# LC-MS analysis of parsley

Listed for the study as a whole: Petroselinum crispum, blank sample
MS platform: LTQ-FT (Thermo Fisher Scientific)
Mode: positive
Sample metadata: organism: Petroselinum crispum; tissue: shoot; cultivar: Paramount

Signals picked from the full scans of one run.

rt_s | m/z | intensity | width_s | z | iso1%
4950 | 341.2506 | 6.0e4 | 65 | - | -
4950 | 784.4280 | 5.9e4 | 48 | 1 | 57
4950 | 821.5252 | 4.0e4 | 261 | - | -
4950 | 373.2373 | 3.7e4 | 20 | - | -
4950 | 359.2607 | 2.8e4 | 53 | - | -
4950 | 652.1592 | 2.5e4 | 51 | - | -
4950 | 355.2278 | 2.2e4 | 20 | - | -
4950 | 858.0833 | 1.8e4 | 30 | - | -
4950 | 372.2274 | 1.6e4 | 19 | - | -
4950 | 711.4974 | 1.6e4 | 43 | - | -
4954 | 376.2877 | 5.7e4 | 55 | 1 | 25
4954 | 819.5276 | 1.8e4 | 71 | - | -
4954 | 329.2876 | 1.5e4 | 76 | - | -
4958 | 246.1851 | 9.6e4 | 24 | 1 | 19
4958 | 305.1020 | 1.7e4 | 27 | - | -
4963 | 1072.3480 | 2.0e4 | 99 | - | -
4968 | 839.5546 | 3.2e4 | 35 | 1 | 43
4968 | 657.3842 | 1.9e4 | 19 | - | -
4970 | 730.4377 | 4.1e4 | 26 | - | -
4970 | 674.4120 | 3.3e4 | 14 | 1 | 48
4970 | 837.5620 | 1.5e4 | 12 | - | -
4978 | 629.3895 | 2.1e4 | 19 | - | -
4981 | 887.4899 | 2.7e4 | 19 | 1 | 42
4984 | 271.0966 | 7.8e4 | 27 | 1 | 19
4984 | 288.1228 | 3.2e4 | 27 | - | -
4984 | 235.1691 | 1.7e4 | 37 | - | -
4987 | 455.2406 | 1.3e5 | 27 | 1 | 24
4987 | 471.2147 | 1.1e5 | 27 | 1 | 27
4987 | 882.5336 | 6.0e4 | 20 | 1 | 53
4987 | 1215.8145 | 3.2e4 | 27 | 1 | 61
4987 | 827.4687 | 3.0e4 | 15 | 1 | 43
4989 | 1214.8220 | 5.1e4 | 27 | 1 | 91
4989 | 859.3983 | 3.6e4 | 15 | - | -
4989 | 660.3520 | 3.4e4 | 24 | - | -
4989 | 251.2008 | 2.6e4 | 24 | - | -
4993 | 903.4616 | 2.7e4 | 24 | - | -
4993 | 789.2743 | 2.0e4 | 18 | - | -
4993 | 207.0862 | 1.5e4 | 504 | - | -
4993 | 770.4741 | 1.5e4 | 13 | - | -
4995 | 405.2270 | 4.8e4 | 23 | 1 | 33
4995 | 822.5133 | 3.5e4 | 15 | - | -
4995 | 681.4910 | 2.9e4 | 26 | - | -
4995 | 400.1968 | 2.9e4 | 15 | - | -
4995 | 823.5290 | 2.4e4 | 18 | - | -
4995 | 457.3038 | 2.1e4 | 34 | - | -
4995 | 337.2157 | 2.0e4 | 26 | - | -
4995 | 392.2116 | 1.9e4 | 21 | - | -
4995 | 394.2073 | 1.8e4 | 30 | - | -
4997 | 849.9860 | 2.2e4 | 18 | - | -
4997 | 679.4690 | 2.0e4 | 21 | - | -
4997 | 782.4211 | 2.0e4 | 32 | - | -
4997 | 764.9448 | 1.8e4 | 12 | - | -
4997 | 760.4786 | 1.8e4 | 12 | - | -
4997 | 781.4294 | 1.8e4 | 12 | - | -
4999 | 387.2166 | 1.9e5 | 23 | 1 | 29
4999 | 223.0965 | 1.4e5 | 29 | 1 | 12
4999 | 422.2534 | 1.2e5 | 23 | 1 | 24
4999 | 427.2093 | 8.7e4 | 23 | 1 | 25
4999 | 404.2797 | 7.0e4 | 30 | 1 | 43
4999 | 783.4218 | 5.9e4 | 21 | - | -
4999 | 418.2959 | 5.6e4 | 30 | - | -
4999 | 586.3130 | 5.5e4 | 15 | 2 | 86
4999 | 369.2060 | 5.1e4 | 32 | 1 | 28
4999 | 765.4352 | 4.6e4 | 27 | 1 | 51
4999 | 257.1534 | 4.2e4 | 27 | - | -
4999 | 259.1692 | 3.3e4 | 21 | - | -
4999 | 578.3245 | 2.8e4 | 18 | - | -
4999 | 205.1588 | 2.5e4 | 21 | - | -
4999 | 409.1794 | 2.4e4 | 18 | - | -
5002 | 443.1827 | 6.6e4 | 27 | - | -
5002 | 287.2118 | 5.9e4 | 24 | - | -
5002 | 393.2031 | 5.7e4 | 30 | - | -
5002 | 667.5130 | 2.1e4 | 30 | - | -
5005 | 353.2110 | 6.4e4 | 29 | 1 | 24
5005 | 886.5426 | 5.6e4 | 21 | - | -
5005 | 227.0910 | 1.9e4 | 17 | - | -
5010 | 293.2110 | 3.2e4 | 19 | - | -
5014 | 489.2981 | 1.5e4 | 17 | - | -
5016 | 1235.8564 | 7.4e4 | 29 | 1 | 78
5016 | 730.4349 | 1.5e4 | 36 | - | -
5019 | 535.1966 | 4.2e4 | 20 | - | -
5019 | 552.2227 | 3.1e4 | 14 | - | -
5024 | 301.1798 | 3.8e4 | 22 | 1 | 26
5024 | 508.3467 | 2.7e4 | 22 | - | -
5024 | 1135.9935 | 2.5e4 | 56 | - | -
5038 | 455.2410 | 2.8e4 | 26 | 1 | 35
5038 | 376.2130 | 1.7e4 | 20 | - | -
5040 | 434.2612 | 5.0e4 | 26 | - | -
5040 | 471.2149 | 4.8e4 | 26 | 1 | 26
5040 | 1072.5968 | 1.5e4 | 151 | - | -
5055 | 213.1485 | 1.4e5 | 29 | 1 | 15
5055 | 254.1748 | 2.2e4 | 29 | - | -
5058 | 1072.3446 | 1.6e4 | 35 | - | -
5069 | 357.2424 | 1.0e5 | 18 | 1 | 23
5069 | 480.3085 | 3.5e4 | 21 | - | -
5074 | 756.4552 | 2.1e4 | 36 | 1 | 40
5083 | 661.3952 | 4.3e4 | 23 | 1 | 42
5083 | 719.3952 | 3.1e4 | 18 | 1 | 39
5087 | 679.4061 | 1.1e5 | 23 | 1 | 39
5087 | 517.3521 | 1.0e5 | 23 | 1 | 33
5087 | 341.2110 | 4.7e4 | 30 | 1 | 32
5087 | 697.4179 | 3.2e4 | 17 | 1 | 33
5087 | 735.3726 | 2.3e4 | 21 | - | -
5104 | 496.3404 | 3.7e4 | 28 | 1 | 29
5111 | 825.4653 | 1.7e4 | 36 | - | -
5115 | 860.4950 | 3.5e4 | 38 | 1 | 53
5127 | 768.4542 | 1.9e4 | 24 | 1 | 41
5129 | 779.4914 | 1.7e4 | 25 | 1 | 38
5132 | 814.5338 | 6.6e4 | 28 | 1 | 49
5135 | 248.2008 | 4.4e4 | 28 | - | -
5135 | 489.2997 | 2.3e4 | 28 | 1 | 50
5147 | 480.3082 | 1.1e5 | 40 | 1 | 28
5147 | 730.4378 | 4.7e4 | 21 | 1 | 35
5156 | 848.4971 | 1.9e4 | 25 | 1 | 57
5160 | 517.3523 | 2.1e4 | 21 | - | -
5164 | 746.4681 | 6.3e4 | 29 | 1 | 39
5168 | 176.0832 | 2.6e4 | 25 | - | -
5172 | 207.1015 | 1.6e5 | 28 | 1 | 14
5176 | 534.3637 | 1.9e5 | 25 | 1 | 28
5176 | 355.2840 | 5.9e4 | 25 | 1 | 20
5178 | 499.3263 | 6.2e4 | 25 | 1 | 28
5178 | 658.4084 | 6.0e4 | 21 | 1 | 37
5178 | 517.3361 | 3.5e4 | 21 | 1 | 36
5181 | 522.2826 | 8.3e4 | 48 | 1 | 26
5184 | 495.3949 | 3.0e4 | 17 | - | -
5188 | 700.4270 | 4.6e4 | 29 | 1 | 40
5188 | 548.2994 | 4.2e4 | 21 | 1 | 33
5188 | 683.3996 | 2.7e4 | 21 | - | -
5188 | 346.1652 | 2.6e4 | 29 | - | -
5188 | 332.1488 | 2.1e4 | 29 | - | -
5188 | 339.0628 | 1.9e4 | 24 | - | -
5193 | 318.1334 | 1.1e5 | 24 | 1 | 20
5193 | 618.2336 | 1.0e5 | 24 | 1 | 38
5193 | 233.0444 | 9.9e4 | 24 | 1 | 12
5193 | 601.2075 | 3.9e4 | 21 | 1 | 30
5202 | 644.4009 | 3.4e4 | 31 | 1 | 33
5202 | 742.4738 | 2.7e4 | 36 | - | -
5208 | 689.4275 | 2.3e4 | 36 | 1 | 38
5211 | 772.5807 | 1.7e4 | 37 | - | -
5226 | 193.0859 | 6.4e4 | 28 | - | -
5226 | 534.2948 | 1.7e4 | 24 | - | -
5233 | 518.3201 | 2.1e4 | 23 | - | -
5235 | 1277.9025 | 8.1e4 | 34 | 1 | 74
5239 | 622.3466 | 2.7e4 | 21 | - | -
5239 | 733.5113 | 1.7e4 | 27 | - | -
5243 | 485.2871 | 3.6e4 | 128 | - | -
5247 | 558.2128 | 5.0e4 | 21 | 1 | 26
5247 | 695.2012 | 2.1e4 | 17 | - | -
5247 | 583.3780 | 1.7e4 | 22 | - | -
5250 | 541.1852 | 1.2e5 | 21 | 1 | 35
5250 | 568.1458 | 4.2e4 | 21 | 2 | 56
5250 | 244.0605 | 4.2e4 | 25 | - | -
5250 | 214.2164 | 3.4e4 | 27 | - | -
5250 | 454.6144 | 3.0e4 | 17 | - | -
5250 | 756.5472 | 2.4e4 | 35 | - | -
5250 | 560.1581 | 2.1e4 | 24 | - | -
5250 | 268.4570 | 1.7e4 | 20 | - | -
5253 | 534.3647 | 5.4e4 | 22 | - | -
5253 | 453.6145 | 3.3e4 | 21 | 2 | 66
5253 | 597.3606 | 2.7e4 | 36 | 1 | 49
5257 | 838.5530 | 8.3e4 | 605 | 1 | 46
5257 | 772.5848 | 2.5e4 | 462 | - | -
5257 | 754.4728 | 2.3e4 | 19 | - | -
5257 | 814.5574 | 1.6e4 | 49 | - | -
5260 | 277.1799 | 3.4e4 | 24 | - | -
5262 | 284.2007 | 1.5e5 | 24 | 1 | 20
5262 | 485.3415 | 7.1e4 | 24 | 1 | 42
5262 | 225.1637 | 4.8e4 | 28 | 1 | 20
5262 | 266.1902 | 4.3e4 | 24 | - | -
5262 | 836.5559 | 4.2e4 | 486 | - | -
5262 | 544.3799 | 3.9e4 | 19 | - | -
5262 | 243.1741 | 3.1e4 | 24 | - | -
5262 | 325.2264 | 2.2e4 | 24 | - | -
5262 | 467.3311 | 1.9e4 | 17 | - | -
5265 | 399.2538 | 1.6e4 | 21 | - | -
5274 | 578.3207 | 7.0e4 | 25 | 1 | 40
5274 | 294.2063 | 2.2e4 | 22 | - | -
5274 | 259.1690 | 1.5e4 | 16 | - | -
5278 | 522.3554 | 1.4e5 | 33 | 1 | 28
5278 | 546.3194 | 5.0e4 | 28 | 1 | 33
5278 | 548.3345 | 3.3e4 | 22 | - | -
5282 | 523.2325 | 1.6e4 | 19 | - | -
5285 | 433.2220 | 1.5e4 | 24 | - | -
5289 | 225.0968 | 2.2e4 | 613 | - | -
5289 | 328.2743 | 1.5e4 | 666 | - | -
5293 | 712.4285 | 4.9e4 | 24 | 1 | 39
5309 | 357.2424 | 1.7e5 | 22 | 1 | 24
5309 | 355.2269 | 1.5e4 | 26 | - | -
5311 | 534.2948 | 1.4e5 | 22 | 1 | 39
5311 | 436.2331 | 1.0e5 | 25 | 1 | 27
5311 | 419.2064 | 7.5e4 | 25 | 1 | 22
5311 | 401.1962 | 5.2e4 | 25 | 1 | 26
5315 | 916.5277 | 1.5e4 | 25 | - | -
5324 | 523.2329 | 3.7e4 | 21 | 1 | 39
5324 | 506.3251 | 2.1e4 | 23 | - | -
5328 | 837.5604 | 1.9e4 | 643 | - | -
5328 | 705.4209 | 1.7e4 | 32 | 1 | 45
5331 | 740.4583 | 2.5e4 | 40 | - | -
5341 | 468.3081 | 2.3e4 | 27 | - | -
5346 | 874.5226 | 1.6e4 | 27 | 1 | 59
5349 | 473.2411 | 1.6e4 | 23 | - | -
5352 | 490.2686 | 1.1e5 | 25 | 1 | 33
5352 | 712.4303 | 2.2e4 | 32 | 1 | 42
5355 | 716.4592 | 3.7e4 | 20 | 1 | 46
5363 | 658.4159 | 1.4e5 | 27 | 1 | 36
5363 | 623.3796 | 5.6e4 | 30 | 1 | 35
5363 | 605.3688 | 3.0e4 | 30 | 1 | 42
5363 | 679.3456 | 1.9e4 | 30 | - | -
5363 | 663.3668 | 1.6e4 | 27 | 1 | 37
5365 | 294.1700 | 4.4e4 | 27 | 1 | 15
5368 | 548.3086 | 2.1e4 | 24 | - | -
5371 | 752.4590 | 2.0e4 | 25 | - | -
5375 | 478.3179 | 2.2e4 | 29 | - | -
5379 | 262.2165 | 5.8e4 | 24 | 1 | 16
5379 | 461.2919 | 3.3e4 | 27 | 1 | 26
5382 | 718.4708 | 3.2e4 | 33 | 1 | 48
5389 | 670.4174 | 2.7e4 | 23 | 1 | 32
5395 | 825.3681 | 1.9e4 | 18 | - | -
5398 | 446.2421 | 6.9e4 | 25 | 1 | 31
5411 | 504.2834 | 2.7e4 | 24 | 1 | 27
5415 | 329.2874 | 1.8e4 | 372 | - | -
5418 | 264.2321 | 2.1e4 | 27 | - | -
5425 | 510.3639 | 4.8e4 | 23 | 1 | 25
5425 | 658.4090 | 3.3e4 | 28 | 1 | 41
5425 | 478.3170 | 2.7e4 | 28 | 1 | 30
5425 | 331.2841 | 1.6e4 | 23 | - | -
5428 | 676.4187 | 2.2e4 | 26 | - | -
5428 | 407.2581 | 2.0e4 | 22 | - | -
5431 | 425.2689 | 3.2e4 | 22 | 1 | 24
5456 | 235.1693 | 1.3e5 | 26 | 1 | 17
5456 | 373.1776 | 8.0e4 | 26 | 1 | 26
5456 | 357.2041 | 7.2e4 | 26 | 1 | 24
5456 | 380.2795 | 2.5e4 | 30 | - | -
5456 | 366.2641 | 2.3e4 | 30 | - | -
5456 | 436.3073 | 1.8e4 | 30 | - | -
5456 | 686.4659 | 1.7e4 | 17 | - | -
5459 | 786.5647 | 1.9e4 | 16 | - | -
5459 | 217.1586 | 1.7e4 | 26 | - | -
5461 | 279.1592 | 1.7e4 | 27 | - | -
5464 | 460.2575 | 2.1e4 | 21 | - | -
5466 | 814.4828 | 1.9e4 | 58 | - | -
5466 | 193.0859 | 1.8e4 | 26 | - | -
5469 | 691.4073 | 7.0e4 | 36 | 1 | 41
5469 | 529.3528 | 4.9e4 | 21 | 1 | 38
5469 | 731.3973 | 2.7e4 | 21 | - | -
5469 | 547.3634 | 2.7e4 | 24 | - | -
5474 | 634.4085 | 6.6e4 | 27 | 1 | 37
5474 | 747.3718 | 3.6e4 | 21 | 1 | 35
5474 | 673.3868 | 1.5e4 | 24 | 1 | 56
5480 | 283.2057 | 1.7e4 | 40 | - | -
5482 | 315.2317 | 2.4e4 | 26 | - | -
5482 | 716.4579 | 2.4e4 | 38 | 1 | 44
5488 | 554.5145 | 3.3e4 | 262 | - | -
5488 | 545.3838 | 1.8e4 | 19 | 1 | 38
5492 | 742.4736 | 6.4e4 | 24 | 1 | 44
5492 | 707.4379 | 1.6e4 | 24 | 1 | 49
5499 | 387.2171 | 2.1e4 | 20 | - | -
5503 | 601.4252 | 1.3e5 | 22 | 1 | 46
5503 | 583.4153 | 8.1e4 | 22 | 1 | 46
5503 | 327.2315 | 2.4e4 | 24 | 1 | 29
5503 | 617.4199 | 1.9e4 | 22 | - | -
5503 | 565.4032 | 1.9e4 | 22 | 1 | 43
5506 | 599.4086 | 2.2e4 | 22 | - | -
5510 | 1071.9036 | 2.0e4 | 27 | 3 | 283
5513 | 512.2731 | 1.7e4 | 20 | - | -
5513 | 534.3426 | 1.6e4 | 89 | - | -
5518 | 853.4946 | 1.2e5 | 51 | 1 | 50
5518 | 691.4423 | 6.5e4 | 57 | 1 | 45
5518 | 893.4873 | 3.7e4 | 59 | 1 | 54
5518 | 835.4730 | 1.5e4 | 46 | - | -
5521 | 658.4160 | 4.5e4 | 30 | - | -
5521 | 673.4319 | 3.8e4 | 62 | 1 | 47
5521 | 529.3894 | 3.1e4 | 50 | 1 | 35
5524 | 909.4613 | 2.9e4 | 54 | 1 | 53
5528 | 742.4735 | 4.4e4 | 24 | 1 | 49
5528 | 659.4184 | 1.9e4 | 28 | - | -
5528 | 545.3854 | 1.7e4 | 21 | - | -
5533 | 205.1951 | 2.2e4 | 27 | - | -
5536 | 407.2582 | 1.7e4 | 28 | 1 | 41
5536 | 470.2541 | 1.6e4 | 35 | 1 | 32
5538 | 264.2322 | 1.2e5 | 30 | 1 | 20
5538 | 387.2170 | 2.2e4 | 22 | 1 | 33
5545 | 1077.2327 | 1.6e4 | 23 | 3 | 152
5553 | 684.4328 | 1.7e5 | 24 | 1 | 41
5553 | 649.3948 | 3.6e4 | 21 | 1 | 41
5553 | 487.3425 | 3.0e4 | 21 | 1 | 32
5553 | 705.3606 | 2.9e4 | 21 | 1 | 37
5553 | 689.3871 | 2.8e4 | 21 | 1 | 42
5561 | 900.5324 | 3.4e4 | 53 | 1 | 41
5568 | 842.5679 | 2.2e4 | 54 | - | -
5572 | 522.2502 | 2.2e4 | 18 | - | -
5576 | 698.4457 | 2.6e4 | 39 | 1 | 45
5579 | 449.2666 | 3.4e4 | 190 | - | -
5587 | 901.5359 | 1.8e4 | 41 | 1 | 40
5589 | 205.1950 | 3.0e4 | 27 | - | -
5591 | 814.5515 | 1.5e4 | 196 | - | -
5603 | 193.0859 | 4.0e4 | 24 | - | -
5603 | 315.2316 | 2.6e4 | 28 | - | -
5603 | 466.2921 | 2.0e4 | 161 | - | -
5607 | 728.4633 | 1.6e4 | 33 | - | -
5610 | 752.3851 | 5.0e4 | 23 | 1 | 39
5610 | 750.3867 | 2.4e4 | 29 | 1 | 50
5610 | 726.4410 | 1.8e4 | 25 | - | -
5619 | 829.5431 | 6.9e4 | 108 | 1 | 28
5621 | 401.7837 | 1.5e4 | 101 | 2 | 61
5629 | 828.5392 | 1.5e5 | 110 | - | -
5634 | 398.1965 | 5.8e4 | 25 | 1 | 31
5634 | 838.4469 | 2.0e4 | 12 | - | -
5634 | 770.4707 | 1.6e4 | 28 | - | -
5641 | 838.5733 | 3.9e4 | 17 | - | -
5641 | 660.4319 | 1.8e4 | 28 | 1 | 48
5644 | 583.4155 | 6.6e4 | 27 | 1 | 43
5644 | 601.4257 | 6.2e4 | 25 | 1 | 43
5644 | 599.4092 | 2.2e4 | 48 | 1 | 54
5644 | 565.4048 | 1.9e4 | 18 | 1 | 35
5644 | 651.4268 | 1.9e4 | 25 | 1 | 39
5649 | 695.4363 | 2.5e4 | 33 | - | -
5652 | 730.4750 | 5.7e4 | 33 | 1 | 43
5655 | 635.4310 | 9.4e4 | 54 | 1 | 44
5655 | 596.3229 | 2.8e4 | 38 | 1 | 35
5655 | 672.4321 | 1.5e4 | 22 | - | -
5658 | 579.2956 | 2.8e4 | 32 | 1 | 39
5669 | 279.1591 | 1.2e5 | 27 | 1 | 17
5669 | 264.2321 | 7.2e4 | 27 | 1 | 18
5669 | 838.5548 | 5.3e4 | 60 | 1 | 47
5673 | 468.2381 | 4.5e4 | 27 | 1 | 30
5677 | 351.1592 | 2.5e4 | 21 | - | -
5679 | 503.3147 | 1.6e4 | 34 | 1 | 35
5689 | 421.2010 | 6.0e4 | 29 | 1 | 30
5691 | 717.4713 | 1.5e4 | 12 | - | -
5694 | 343.1902 | 2.2e4 | 22 | - | -
5698 | 796.5224 | 3.2e4 | 27 | 1 | 59
5707 | 658.4100 | 1.7e4 | 39 | 1 | 33
5707 | 518.3466 | 1.7e4 | 39 | - | -
5707 | 276.2322 | 1.7e4 | 21 | - | -
5712 | 716.4602 | 4.8e4 | 46 | 1 | 46
5712 | 957.6860 | 1.9e4 | 34 | - | -
5716 | 1325.8221 | 1.5e4 | 21 | - | -
5718 | 1378.8710 | 4.4e4 | 37 | 1 | 80
5721 | 703.4035 | 2.0e5 | 46 | 1 | 29
5721 | 681.4234 | 5.3e4 | 23 | 1 | 33
5721 | 1436.9739 | 2.7e4 | 43 | 1 | 103
5721 | 712.4614 | 2.3e4 | 37 | 1 | 34
5721 | 698.3318 | 1.6e4 | 48 | - | -
5724 | 519.3696 | 3.9e4 | 28 | 1 | 41
5728 | 728.4595 | 2.2e4 | 43 | - | -
5735 | 617.4211 | 8.5e4 | 116 | - | -
5739 | 510.3549 | 1.8e4 | 61 | - | -
5741 | 482.3243 | 5.0e4 | 32 | 1 | 23
5741 | 264.2323 | 4.4e4 | 35 | - | -
5748 | 599.4090 | 1.9e4 | 105 | - | -
5754 | 531.3684 | 7.1e4 | 23 | 1 | 39
5754 | 675.4105 | 5.7e4 | 20 | 1 | 34
5756 | 731.3773 | 5.7e4 | 27 | 1 | 39
5756 | 583.4153 | 4.7e4 | 25 | 1 | 46
5756 | 715.4024 | 3.1e4 | 27 | - | -
5756 | 513.3587 | 2.7e4 | 18 | - | -
5759 | 409.1778 | 1.3e5 | 27 | 1 | 23
5759 | 763.4191 | 1.0e5 | 25 | 1 | 51
5759 | 402.2644 | 6.5e4 | 27 | 1 | 26
5759 | 416.2801 | 4.7e4 | 27 | 1 | 29
5759 | 383.2583 | 3.2e4 | 27 | - | -
5761 | 601.4250 | 5.6e4 | 25 | 1 | 46
5761 | 287.0914 | 3.6e4 | 41 | 1 | 20
5761 | 787.5716 | 2.2e4 | 226 | 1 | 30
5761 | 1066.2416 | 1.9e4 | 27 | 3 | 175
5764 | 618.4259 | 9.3e4 | 36 | 1 | 44
5764 | 565.4044 | 2.2e4 | 20 | - | -
5768 | 744.4905 | 1.8e4 | 21 | - | -
5771 | 205.1951 | 2.4e4 | 64 | - | -
5775 | 718.4693 | 3.4e4 | 48 | - | -
5784 | 786.5692 | 4.4e4 | 191 | - | -
5784 | 414.2124 | 2.2e4 | 31 | - | -
5788 | 382.2230 | 3.0e4 | 31 | 1 | 25
5788 | 384.2389 | 1.6e4 | 34 | - | -
5788 | 398.2173 | 1.5e4 | 29 | - | -
5790 | 686.4477 | 4.1e4 | 69 | - | -
5796 | 880.5402 | 1.5e4 | 29 | - | -
5799 | 634.4092 | 3.4e4 | 40 | - | -
5802 | 890.5499 | 4.9e4 | 54 | 1 | 50
5807 | 478.3175 | 4.9e4 | 24 | 1 | 25
5807 | 461.2913 | 2.0e4 | 24 | - | -
5812 | 796.5218 | 5.6e4 | 20 | 1 | 55
5812 | 719.3793 | 2.7e4 | 29 | 1 | 43
5812 | 700.4557 | 1.8e4 | 45 | - | -
5814 | 703.4027 | 1.7e4 | 23 | 1 | 35
5820 | 326.2116 | 3.3e4 | 21 | 1 | 27
5822 | 758.5648 | 1.5e5 | 595 | - | -
5828 | 864.5277 | 2.8e4 | 22 | 1 | 56
5836 | 754.4748 | 1.1e5 | 41 | 1 | 45
5836 | 826.4838 | 3.3e4 | 20 | 1 | 64
5836 | 818.5435 | 2.8e4 | 26 | 1 | 56
5836 | 822.5363 | 2.2e4 | 20 | - | -
5836 | 613.4838 | 1.6e4 | 133 | 1 | 44
5836 | 775.4025 | 1.5e4 | 39 | 1 | 47
5842 | 710.4476 | 2.9e4 | 23 | - | -
5845 | 373.2381 | 2.2e4 | 28 | - | -
5853 | 810.5025 | 1.8e4 | 25 | - | -
5855 | 329.2474 | 1.7e4 | 18 | - | -
5859 | 473.3627 | 8.8e4 | 28 | 1 | 29
